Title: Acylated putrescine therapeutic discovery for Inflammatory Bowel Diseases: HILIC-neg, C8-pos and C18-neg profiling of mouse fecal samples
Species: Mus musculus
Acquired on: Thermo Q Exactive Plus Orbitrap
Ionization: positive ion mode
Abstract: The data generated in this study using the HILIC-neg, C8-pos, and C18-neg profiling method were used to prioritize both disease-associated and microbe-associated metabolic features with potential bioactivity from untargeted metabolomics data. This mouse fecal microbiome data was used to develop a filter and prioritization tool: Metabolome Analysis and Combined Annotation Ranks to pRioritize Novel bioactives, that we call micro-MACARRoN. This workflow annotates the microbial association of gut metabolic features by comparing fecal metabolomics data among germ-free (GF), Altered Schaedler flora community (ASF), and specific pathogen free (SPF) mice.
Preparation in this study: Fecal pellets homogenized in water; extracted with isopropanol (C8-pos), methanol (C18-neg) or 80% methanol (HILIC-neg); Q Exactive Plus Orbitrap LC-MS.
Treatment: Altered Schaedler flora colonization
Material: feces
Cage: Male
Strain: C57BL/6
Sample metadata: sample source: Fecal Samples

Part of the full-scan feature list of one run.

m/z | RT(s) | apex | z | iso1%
570.437 | 409 | 5.1e5 | - | -
575.764 | 409 | 4.5e5 | 3 | 85
712.514 | 409 | 4.0e5 | 3 | 104
729.385 | 409 | 3.1e5 | 1 | 48
561.424 | 409 | 3.3e5 | 3 | 56
629.121 | 409 | 2.7e5 | - | -
586.429 | 409 | 2.4e5 | - | -
567.419 | 409 | 9.3e5 | - | -
424.333 | 409 | 8.8e5 | - | -
1053.122 | 409 | 2.8e5 | - | -
661.397 | 410 | 5.3e5 | 1 | 40
602.435 | 410 | 3.4e5 | - | -
614.446 | 410 | 2.7e5 | - | -
425.341 | 410 | 1.4e6 | 1 | 32
812.509 | 410 | 1.3e6 | - | -
423.325 | 410 | 8.1e5 | - | -
667.414 | 410 | 5.5e5 | - | -
616.404 | 410 | 5.3e5 | - | -
683.498 | 410 | 5.1e5 | 3 | 68
635.450 | 410 | 5.0e5 | 1 | 60
447.322 | 410 | 4.0e5 | 1 | 43
442.367 | 410 | 3.6e5 | - | -
600.105 | 410 | 2.6e5 | - | -
352.357 | 410 | 2.5e5 | 1 | 35
654.456 | 410 | 4.9e5 | 1 | 26
833.118 | 410 | 3.3e5 | - | -
814.515 | 410 | 2.9e5 | 1 | 25
657.432 | 411 | 8.3e5 | - | -
585.430 | 411 | 6.2e5 | - | -
509.417 | 411 | 2.3e5 | 1 | 40
811.104 | 411 | 7.5e5 | - | -
683.163 | 411 | 4.0e5 | 1 | 43
547.082 | 411 | 3.8e5 | 3 | 51
455.312 | 411 | 5.6e5 | - | -
668.488 | 411 | 5.1e5 | - | -
669.157 | 411 | 3.4e5 | - | -
561.089 | 411 | 3.3e5 | - | -
658.436 | 411 | 3.6e5 | - | -
599.771 | 411 | 2.8e5 | - | -
810.603 | 412 | 9.0e5 | 1 | 49
453.369 | 412 | 7.8e5 | - | -
546.414 | 412 | 6.8e5 | 3 | 91
668.822 | 412 | 5.7e5 | - | -
413.377 | 412 | 4.2e5 | 1 | 35
654.482 | 412 | 3.8e5 | - | -
423.343 | 412 | 3.1e5 | 1 | 23
776.222 | 413 | 2.8e5 | - | -
597.430 | 413 | 2.4e5 | 2 | 74
761.547 | 413 | 2.9e5 | - | -
586.675 | 413 | 2.4e5 | - | -
454.373 | 414 | 2.4e5 | - | -
653.813 | 414 | 6.2e5 | 3 | 93
639.472 | 414 | 6.2e5 | - | -
399.346 | 414 | 2.7e5 | 1 | 21
575.669 | 414 | 2.6e5 | - | -
775.888 | 414 | 2.4e5 | 1 | 46
677.819 | 415 | 3.0e5 | 3 | 100
761.213 | 415 | 2.8e5 | - | -
488.394 | 415 | 2.3e5 | 1 | 34
599.446 | 415 | 8.3e5 | 1 | 47
639.138 | 415 | 5.7e5 | 1 | 31
692.829 | 415 | 2.7e5 | - | -
624.463 | 415 | 5.4e5 | 3 | 118
639.806 | 415 | 4.2e5 | - | -
564.914 | 415 | 2.3e5 | - | -
746.537 | 416 | 3.3e5 | 3 | 104
439.354 | 416 | 2.5e5 | 1 | 34
833.480 | 416 | 4.5e5 | 1 | 49
564.412 | 417 | 2.3e5 | - | -
731.862 | 417 | 4.1e5 | 3 | 102
564.662 | 417 | 2.6e5 | - | -
553.656 | 417 | 2.6e5 | - | -
663.143 | 417 | 2.3e5 | 3 | 122
905.663 | 417 | 2.3e5 | 2 | 116
609.787 | 418 | 5.7e5 | 3 | 100
717.855 | 418 | 3.2e5 | - | -
648.468 | 418 | 2.7e5 | 3 | 90
542.399 | 418 | 2.4e5 | - | -
516.477 | 418 | 3.6e5 | - | -
397.346 | 419 | 1.3e6 | 1 | 29
400.378 | 419 | 6.4e5 | 1 | 27
419.328 | 419 | 2.5e5 | - | -
595.111 | 419 | 5.9e5 | 1 | 25
717.187 | 419 | 4.3e5 | 3 | 115
595.780 | 419 | 3.5e5 | - | -
553.405 | 419 | 2.8e5 | 1 | 19
732.531 | 419 | 2.6e5 | - | -
633.793 | 419 | 2.9e5 | 3 | 101
419.244 | 419 | 2.5e5 | - | -
365.338 | 420 | 8.3e5 | - | -
861.637 | 420 | 3.4e5 | 1 | 67
815.529 | 420 | 2.4e5 | 1 | 33
595.446 | 420 | 5.9e5 | - | -
702.511 | 420 | 5.0e5 | 3 | 111
393.333 | 421 | 9.4e5 | 1 | 25
617.417 | 421 | 5.0e5 | 1 | 44
883.651 | 421 | 2.8e5 | 2 | 93
542.649 | 421 | 2.3e5 | 2 | 42
619.453 | 421 | 2.3e5 | - | -
814.525 | 421 | 4.8e5 | - | -
399.398 | 421 | 3.7e5 | 1 | 32
600.935 | 421 | 2.8e5 | - | -
611.942 | 421 | 2.5e5 | - | -
498.288 | 421 | 2.4e5 | - | -
383.330 | 421 | 6.2e5 | 1 | 30
580.436 | 421 | 5.7e5 | 3 | 95
755.559 | 421 | 4.7e5 | 1 | 50
601.186 | 421 | 2.8e5 | - | -
687.835 | 422 | 5.6e5 | 3 | 117
404.409 | 422 | 5.2e5 | 1 | 24
862.139 | 422 | 3.8e5 | - | -
973.803 | 422 | 3.2e5 | 1 | 73
579.461 | 422 | 2.8e5 | 1 | 42
421.382 | 422 | 9.2e5 | 1 | 34
732.683 | 422 | 3.0e5 | 1 | 59
488.445 | 422 | 2.6e5 | - | -
840.125 | 422 | 8.5e5 | - | -
608.431 | 422 | 5.6e5 | 1 | 44
692.467 | 422 | 2.3e5 | 1 | 55
566.429 | 423 | 5.2e5 | - | -
411.323 | 423 | 3.3e5 | 1 | 29
612.192 | 423 | 2.6e5 | - | -
780.560 | 423 | 2.6e5 | - | -
839.624 | 423 | 8.5e5 | - | -
673.160 | 423 | 6.4e5 | 3 | 101
363.342 | 423 | 3.2e5 | - | -
565.761 | 424 | 9.4e5 | 3 | 106
658.819 | 424 | 7.6e5 | - | -
579.173 | 424 | 3.3e5 | - | -
505.403 | 424 | 3.2e5 | - | -
575.421 | 424 | 2.6e5 | 1 | 35
464.409 | 424 | 6.6e5 | 1 | 32
469.364 | 424 | 6.4e5 | 1 | 34
371.399 | 424 | 5.6e5 | 1 | 27
939.594 | 424 | 4.6e5 | 1 | 59
447.382 | 424 | 3.9e5 | 1 | 33
594.448 | 424 | 2.3e5 | - | -
362.339 | 424 | 1.3e6 | - | -
934.640 | 424 | 6.5e5 | 1 | 61
840.627 | 424 | 4.4e5 | 1 | 13
589.929 | 424 | 2.4e5 | 2 | 107
697.167 | 424 | 2.3e5 | 3 | 120
780.894 | 424 | 3.3e5 | - | -
658.485 | 425 | 7.3e5 | 1 | 31
659.154 | 425 | 5.0e5 | - | -
590.179 | 425 | 3.1e5 | 2 | 45
644.478 | 426 | 4.8e5 | - | -
578.922 | 426 | 2.7e5 | - | -
766.553 | 426 | 2.6e5 | - | -
643.809 | 426 | 7.5e5 | - | -
682.491 | 426 | 2.3e5 | 1 | 49
568.166 | 426 | 3.2e5 | - | -
498.345 | 426 | 3.0e5 | - | -
765.885 | 426 | 3.0e5 | 3 | 121
644.144 | 427 | 8.2e5 | - | -
409.346 | 427 | 3.9e5 | 1 | 33
751.878 | 427 | 3.2e5 | - | -
629.803 | 427 | 5.3e5 | - | -
934.684 | 427 | 2.4e5 | 2 | 109
567.916 | 427 | 2.9e5 | - | -
556.909 | 427 | 2.9e5 | - | -
736.534 | 428 | 4.8e5 | - | -
629.134 | 428 | 8.0e5 | 3 | 104
751.209 | 428 | 3.8e5 | 3 | 117
478.388 | 428 | 2.7e5 | - | -
422.368 | 428 | 1.3e6 | 1 | 14
399.383 | 428 | 9.3e5 | 1 | 26
736.868 | 428 | 5.1e5 | - | -
467.385 | 428 | 4.9e5 | 1 | 49
557.160 | 428 | 3.7e5 | 2 | 36
653.141 | 428 | 2.9e5 | - | -
637.710 | 428 | 2.8e5 | 2 | 39
913.674 | 428 | 2.4e5 | - | -
668.150 | 428 | 2.4e5 | - | -
430.425 | 428 | 2.3e5 | - | -
388.354 | 429 | 1.4e6 | 1 | 27
469.328 | 429 | 9.2e5 | 1 | 32
397.415 | 429 | 5.6e5 | 1 | 26
737.202 | 429 | 4.1e5 | - | -
416.409 | 430 | 1.4e6 | 1 | 29
614.459 | 430 | 8.2e5 | 3 | 102
599.783 | 430 | 7.5e5 | - | -
546.153 | 430 | 3.6e5 | 2 | 35
912.672 | 430 | 3.0e5 | - | -
653.476 | 430 | 2.9e5 | - | -
721.858 | 430 | 5.9e5 | 3 | 103
545.903 | 430 | 2.6e5 | - | -
708.185 | 430 | 2.4e5 | - | -
626.954 | 430 | 2.3e5 | - | -
600.118 | 431 | 7.7e5 | 1 | 12
913.173 | 431 | 3.4e5 | 1 | 29
453.369 | 431 | 4.6e5 | - | -
890.658 | 431 | 4.0e5 | 1 | 54
615.441 | 431 | 2.4e5 | - | -
585.777 | 431 | 7.5e5 | - | -
626.703 | 431 | 2.9e5 | - | -
707.518 | 431 | 6.7e5 | - | -
407.328 | 431 | 5.1e5 | 1 | 37
800.242 | 431 | 3.1e5 | - | -
891.160 | 432 | 3.9e5 | - | -
535.147 | 432 | 3.5e5 | - | -
814.917 | 432 | 2.4e5 | - | -
615.696 | 432 | 3.7e5 | - | -
534.896 | 432 | 2.6e5 | 2 | 85
693.510 | 432 | 2.6e5 | - | -
551.424 | 432 | 1.4e6 | 1 | 43
600.451 | 432 | 6.8e5 | - | -
707.852 | 432 | 4.9e5 | - | -
397.367 | 432 | 4.3e5 | 1 | 30
604.690 | 432 | 3.7e5 | 2 | 39
453.333 | 432 | 3.5e5 | 1 | 30
446.420 | 432 | 3.1e5 | 1 | 34
799.907 | 432 | 2.6e5 | 1 | 64
626.452 | 432 | 2.6e5 | - | -
650.442 | 432 | 2.6e5 | 1 | 29
707.183 | 433 | 5.8e5 | - | -
564.461 | 433 | 2.4e5 | 1 | 41
615.947 | 433 | 2.3e5 | - | -
692.507 | 433 | 6.8e5 | 3 | 133
397.346 | 433 | 9.7e5 | 1 | 28
868.645 | 433 | 9.0e5 | 2 | 105
785.232 | 433 | 3.1e5 | 3 | 108
397.382 | 433 | 3.1e5 | - | -
585.443 | 434 | 1.3e6 | - | -
678.166 | 434 | 9.4e5 | 1 | 15
561.414 | 434 | 5.2e5 | - | -
569.416 | 434 | 5.1e5 | 1 | 43
593.433 | 434 | 2.9e5 | 2 | 98
677.832 | 435 | 8.4e5 | 1 | 34
663.825 | 435 | 6.4e5 | - | -
770.556 | 435 | 4.2e5 | 3 | 109
593.683 | 435 | 3.6e5 | - | -
678.501 | 435 | 5.3e5 | - | -
682.446 | 435 | 4.9e5 | 1 | 40
582.677 | 435 | 4.2e5 | 2 | 44
478.425 | 436 | 9.8e5 | 1 | 32
663.157 | 436 | 9.7e5 | 1 | 33
785.900 | 436 | 3.2e5 | - | -
485.339 | 436 | 3.0e5 | 1 | 30
582.927 | 436 | 2.9e5 | - | -
599.445 | 436 | 1.1e6 | - | -
653.453 | 436 | 4.7e5 | - | -
663.492 | 436 | 9.7e5 | - | -
986.219 | 436 | 2.7e5 | - | -
861.511 | 437 | 3.1e5 | - | -
571.921 | 437 | 3.0e5 | - | -
654.456 | 437 | 2.4e5 | - | -
582.425 | 437 | 3.9e5 | - | -
379.354 | 437 | 3.9e5 | 1 | 32
649.485 | 437 | 3.1e5 | - | -
941.692 | 437 | 3.1e5 | - | -
648.482 | 438 | 1.1e6 | 3 | 97
571.670 | 438 | 4.3e5 | 2 | 39
560.914 | 438 | 3.5e5 | - | -
741.540 | 438 | 6.7e5 | 3 | 83
755.881 | 438 | 4.6e5 | 3 | 137
571.419 | 438 | 3.5e5 | - | -
649.150 | 438 | 6.5e5 | - | -
672.822 | 438 | 2.6e5 | - | -
633.806 | 439 | 1.1e6 | 3 | 102
560.413 | 439 | 3.4e5 | - | -
727.533 | 439 | 2.8e5 | - | -
630.458 | 439 | 2.5e5 | - | -
409.346 | 439 | 1.1e6 | 1 | 26
741.205 | 439 | 5.7e5 | - | -
942.194 | 439 | 3.3e5 | - | -
442.404 | 440 | 5.7e5 | 1 | 37
646.426 | 440 | 2.9e5 | 1 | 46
641.213 | 440 | 2.5e5 | - | -
619.130 | 440 | 1.0e6 | 3 | 90
726.530 | 440 | 6.2e5 | 3 | 124
560.664 | 441 | 4.1e5 | - | -
538.901 | 441 | 2.5e5 | - | -
712.189 | 441 | 8.6e5 | 3 | 69
549.908 | 441 | 3.2e5 | - | -
629.956 | 441 | 2.4e5 | 1 | 33
919.679 | 441 | 3.9e5 | 2 | 102
538.650 | 441 | 3.5e5 | 2 | 44
619.200 | 441 | 3.3e5 | - | -
630.207 | 441 | 3.3e5 | 2 | 52
549.657 | 442 | 5.4e5 | - | -
819.589 | 442 | 2.8e5 | - | -
538.400 | 442 | 2.7e5 | - | -
605.124 | 442 | 1.0e6 | - | -
711.855 | 442 | 8.2e5 | 1 | 37
527.644 | 442 | 3.4e5 | - | -
527.895 | 442 | 2.3e5 | - | -
402.348 | 442 | 2.3e5 | 1 | 38
549.407 | 442 | 3.7e5 | 1 | 22
620.134 | 442 | 2.8e5 | - | -
920.682 | 442 | 2.6e5 | - | -
618.950 | 443 | 2.6e5 | - | -
697.514 | 443 | 1.0e6 | - | -
804.578 | 443 | 3.0e5 | 1 | 58
607.943 | 443 | 3.5e5 | 2 | 84
516.387 | 443 | 2.3e5 | - | -
805.248 | 443 | 2.6e5 | - | -
650.357 | 444 | 6.3e5 | 2 | 73
527.393 | 444 | 2.5e5 | - | -
608.464 | 444 | 1.2e6 | 1 | 40
897.666 | 444 | 8.7e5 | 2 | 104
683.172 | 444 | 8.2e5 | - | -
605.458 | 444 | 4.2e5 | - | -
461.362 | 444 | 4.0e5 | 1 | 34
804.913 | 444 | 3.9e5 | - | -
431.351 | 444 | 3.6e5 | - | -
354.372 | 444 | 2.8e5 | 1 | 27
645.471 | 444 | 9.1e5 | 1 | 43
366.139 | 444 | 5.1e5 | 1 | 16
608.194 | 444 | 4.4e5 | 2 | 48
566.417 | 444 | 3.8e5 | - | -
697.179 | 445 | 9.8e5 | 1 | 36
697.848 | 445 | 7.6e5 | - | -
597.187 | 445 | 4.8e5 | 2 | 55
1015.241 | 445 | 2.4e5 | 2 | 62
704.581 | 445 | 6.5e5 | 1 | 45
775.562 | 445 | 6.4e5 | - | -
596.936 | 445 | 4.2e5 | 2 | 89
683.507 | 445 | 3.8e5 | - | -
369.351 | 445 | 9.5e5 | 1 | 28
789.903 | 445 | 3.7e5 | 3 | 120
993.227 | 445 | 2.8e5 | 2 | 67
516.637 | 445 | 2.5e5 | - | -
682.504 | 446 | 1.1e6 | 3 | 111
585.930 | 446 | 5.0e5 | - | -
775.897 | 446 | 4.6e5 | - | -
1014.738 | 446 | 2.4e5 | - | -
668.831 | 446 | 4.3e5 | - | -
992.726 | 446 | 2.4e5 | 1 | 79
586.180 | 446 | 5.5e5 | - | -
776.231 | 446 | 2.5e5 | - | -
575.174 | 446 | 5.4e5 | - | -
586.431 | 446 | 3.6e5 | - | -
655.723 | 446 | 2.6e5 | - | -
736.695 | 447 | 3.0e5 | 1 | 62
667.828 | 447 | 1.2e6 | 3 | 108
760.887 | 447 | 8.1e5 | - | -
430.404 | 447 | 6.1e5 | - | -
775.228 | 447 | 5.3e5 | - | -
650.535 | 447 | 3.6e5 | 1 | 43
797.716 | 447 | 3.0e5 | 1 | 60
761.556 | 447 | 2.8e5 | - | -
653.488 | 447 | 1.3e6 | - | -
574.923 | 447 | 4.0e5 | 2 | 103
839.529 | 448 | 4.9e5 | 1 | 56
821.518 | 448 | 3.2e5 | - | -
746.211 | 448 | 9.7e5 | 1 | 13
653.822 | 448 | 9.0e5 | - | -
861.511 | 448 | 8.0e5 | 1 | 55
760.552 | 448 | 5.4e5 | - | -
761.221 | 448 | 5.0e5 | - | -
970.713 | 448 | 2.9e5 | 1 | 73
644.466 | 449 | 2.9e5 | 2 | 100
653.153 | 449 | 1.3e6 | 1 | 29
553.389 | 449 | 8.5e5 | 1 | 32
746.546 | 449 | 6.3e5 | - | -
563.916 | 449 | 5.3e5 | 1 | 18
838.936 | 449 | 2.9e5 | - | -
949.703 | 449 | 2.8e5 | - | -
745.877 | 449 | 7.3e5 | - | -
564.167 | 449 | 5.9e5 | - | -
1099.708 | 449 | 5.6e5 | - | -
644.717 | 449 | 3.8e5 | - | -
638.478 | 450 | 1.2e6 | - | -
384.383 | 450 | 3.2e5 | - | -
633.710 | 450 | 4.4e5 | 2 | 48
948.700 | 450 | 4.2e5 | 2 | 106
732.205 | 450 | 4.2e5 | - | -
971.215 | 450 | 3.4e5 | - | -
633.961 | 450 | 3.4e5 | - | -
746.880 | 450 | 3.2e5 | - | -
544.508 | 450 | 2.4e5 | 1 | 37
623.205 | 450 | 2.4e5 | - | -
638.812 | 450 | 1.4e6 | - | -
731.202 | 450 | 9.1e5 | 3 | 110
553.411 | 451 | 3.7e5 | - | -
553.161 | 451 | 6.2e5 | - | -
657.592 | 451 | 5.4e5 | 1 | 48
516.425 | 451 | 5.2e5 | 1 | 36
639.480 | 451 | 3.9e5 | - | -
580.529 | 451 | 3.0e5 | 1 | 34
451.375 | 451 | 1.1e6 | - | -
405.372 | 451 | 1.0e6 | 1 | 31
564.430 | 451 | 9.1e5 | 1 | 40
622.454 | 451 | 4.2e5 | 1 | 22
633.459 | 451 | 3.5e5 | - | -
542.405 | 451 | 3.4e5 | - | -
574.482 | 451 | 1.2e6 | 1 | 42
639.146 | 451 | 8.7e5 | - | -
446.419 | 451 | 8.0e5 | 1 | 28
542.154 | 451 | 5.6e5 | - | -
622.704 | 451 | 5.5e5 | - | -
429.393 | 451 | 5.4e5 | 1 | 14
552.910 | 451 | 5.0e5 | - | -
569.384 | 451 | 4.9e5 | 1 | 36
823.926 | 451 | 2.7e5 | - | -
624.471 | 452 | 1.3e6 | - | -
716.526 | 452 | 1.1e6 | 3 | 108
615.497 | 452 | 3.7e5 | 1 | 39
452.378 | 452 | 3.7e5 | - | -
